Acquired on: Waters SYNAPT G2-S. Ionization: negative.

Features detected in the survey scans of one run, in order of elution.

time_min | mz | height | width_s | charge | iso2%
7.64 | 557.009 | 3.3e2 | 10 | - | -
7.66 | 499.220 | 1.7e3 | 17 | 2 | -
7.66 | 309.208 | 1.7e3 | 6 | - | -
7.66 | 335.224 | 8.1e2 | 6 | - | -
7.66 | 243.197 | 6.2e2 | 3 | - | -
7.66 | 130.966 | 5.8e2 | 62 | - | -
7.66 | 793.413 | 4.5e2 | 9 | - | -
7.66 | 351.019 | 3.8e2 | 12 | - | -
7.66 | 355.121 | 3.6e2 | 3 | - | -
7.66 | 291.196 | 3.2e2 | 7 | - | -
7.67 | 361.079 | 1.5e3 | 7 | 1 | -
7.67 | 343.214 | 1.3e3 | 5 | - | -
7.67 | 253.051 | 1.1e3 | 20 | - | -
7.67 | 313.239 | 9.2e2 | 4 | - | -
7.67 | 954.427 | 3.4e2 | 11 | - | -
7.67 | 166.000 | 3.3e2 | 14 | - | -
7.67 | 378.201 | 2.9e2 | 28 | - | -
7.69 | 702.282 | 2.4e3 | 13 | 1 | 13
7.69 | 333.171 | 2.1e3 | 14 | - | -
7.69 | 174.956 | 1.4e3 | 22 | - | -
7.69 | 975.427 | 3.9e2 | 10 | - | -
7.69 | 377.162 | 3.1e2 | 28 | - | -
7.72 | 535.256 | 3.5e3 | 5 | - | -
7.72 | 209.085 | 1.6e3 | 12 | - | -
7.72 | 213.976 | 3.2e2 | 23 | - | -
7.74 | 223.170 | 6.6e2 | 7 | - | -
7.74 | 321.044 | 5.9e2 | 53 | - | -
7.75 | 263.165 | 6.1e2 | 3 | - | -
7.75 | 334.175 | 5.6e2 | 12 | - | -
7.77 | 275.060 | 6.3e2 | 11 | - | -
7.77 | 375.183 | 4.2e2 | 8 | - | -
7.79 | 333.008 | 1.8e3 | 118 | - | -
7.79 | 791.390 | 1.0e3 | 6 | 1 | -
7.79 | 367.213 | 6.4e2 | 14 | - | -
7.79 | 293.179 | 5.7e2 | 8 | - | -
7.79 | 279.198 | 4.6e2 | 4 | - | -
7.80 | 265.145 | 3.9e3 | 7 | 1 | -
7.80 | 351.182 | 3.7e3 | 5 | 1 | -
7.80 | 352.185 | 8.2e2 | 8 | - | -
7.82 | 498.291 | 4.3e3 | 12 | 1 | 13
7.82 | 953.424 | 5.6e2 | 10 | - | -
7.82 | 304.160 | 4.7e2 | 10 | - | -
7.82 | 566.278 | 3.1e2 | 8 | - | -
7.82 | 530.070 | 2.9e2 | 9 | - | -
7.84 | 390.143 | 8.4e2 | 9 | - | -
7.84 | 895.400 | 3.4e2 | 11 | - | -
7.86 | 346.159 | 1.5e3 | 14 | - | -
7.86 | 267.196 | 3.6e2 | 6 | - | -
7.87 | 328.160 | 4.6e2 | 12 | - | -
7.87 | 185.119 | 2.9e2 | 6 | - | -
7.90 | 387.095 | 7.3e2 | 7 | 1 | -
7.90 | 444.081 | 6.7e2 | 9 | - | -
7.90 | 529.067 | 6.6e2 | 45 | - | -
7.92 | 311.223 | 3.1e3 | 8 | - | -
7.92 | 412.142 | 1.9e3 | 10 | 1 | -
7.92 | 379.212 | 4.6e2 | 29 | - | -
7.94 | 335.187 | 4.0e3 | 4 | 1 | -
7.94 | 445.223 | 8.2e2 | 5 | - | -
7.94 | 341.155 | 6.0e2 | 11 | - | -
7.94 | 464.107 | 3.7e2 | 7 | - | -
7.94 | 711.296 | 3.1e2 | 8 | - | -
7.94 | 474.113 | 3.1e2 | 9 | - | -
7.95 | 335.224 | 7.0e2 | 8 | - | -
7.99 | 631.387 | 4.4e3 | 4 | - | -
7.99 | 351.182 | 2.3e3 | 7 | 1 | -
7.99 | 954.456 | 6.3e2 | 15 | - | -
7.99 | 393.192 | 5.0e2 | 10 | - | -
7.99 | 334.011 | 4.3e2 | 5 | - | -
7.99 | 413.143 | 3.8e2 | 10 | - | -
8.00 | 800.388 | 1.6e3 | 4 | - | -
8.00 | 307.156 | 1.4e3 | 11 | 1 | -
8.00 | 279.196 | 3.2e2 | 11 | - | -
8.00 | 173.997 | 3.1e2 | 4 | - | -
8.00 | 291.198 | 3.0e2 | 8 | - | -
8.02 | 586.316 | 6.5e2 | 4 | - | -
8.02 | 391.177 | 4.3e2 | 10 | - | -
8.02 | 702.276 | 3.4e2 | 9 | - | -
8.04 | 377.164 | 5.9e2 | 6 | - | -
8.06 | 315.255 | 3.5e3 | 4 | - | -
8.06 | 953.443 | 2.0e3 | 60 | - | -
8.08 | 342.139 | 2.5e3 | 12 | 1 | -
8.08 | 445.224 | 2.2e3 | 5 | - | -
8.08 | 415.177 | 4.0e2 | 7 | - | -
8.10 | 311.223 | 1.1e3 | 6 | - | -
8.10 | 361.200 | 8.8e2 | 5 | - | -
8.10 | 393.138 | 3.6e2 | 4 | - | -
8.10 | 130.966 | 3.4e2 | 18 | - | -
8.10 | 205.979 | 2.9e2 | 16 | - | -
8.12 | 365.197 | 1.7e3 | 9 | 1 | -
8.12 | 309.207 | 6.6e2 | 9 | - | -
8.12 | 447.136 | 4.7e2 | 14 | - | -
8.12 | 975.427 | 4.1e2 | 12 | - | -
8.14 | 954.432 | 5.6e2 | 13 | - | -
8.14 | 401.213 | 3.9e2 | 10 | - | -
8.15 | 478.296 | 1.6e3 | 3 | - | -
8.15 | 971.456 | 2.8e2 | 6 | - | -
8.17 | 355.249 | 2.9e3 | 4 | - | -
8.17 | 295.228 | 2.0e3 | 3 | - | -
8.17 | 955.451 | 8.8e2 | 13 | - | -
8.17 | 702.283 | 5.1e2 | 15 | - | -
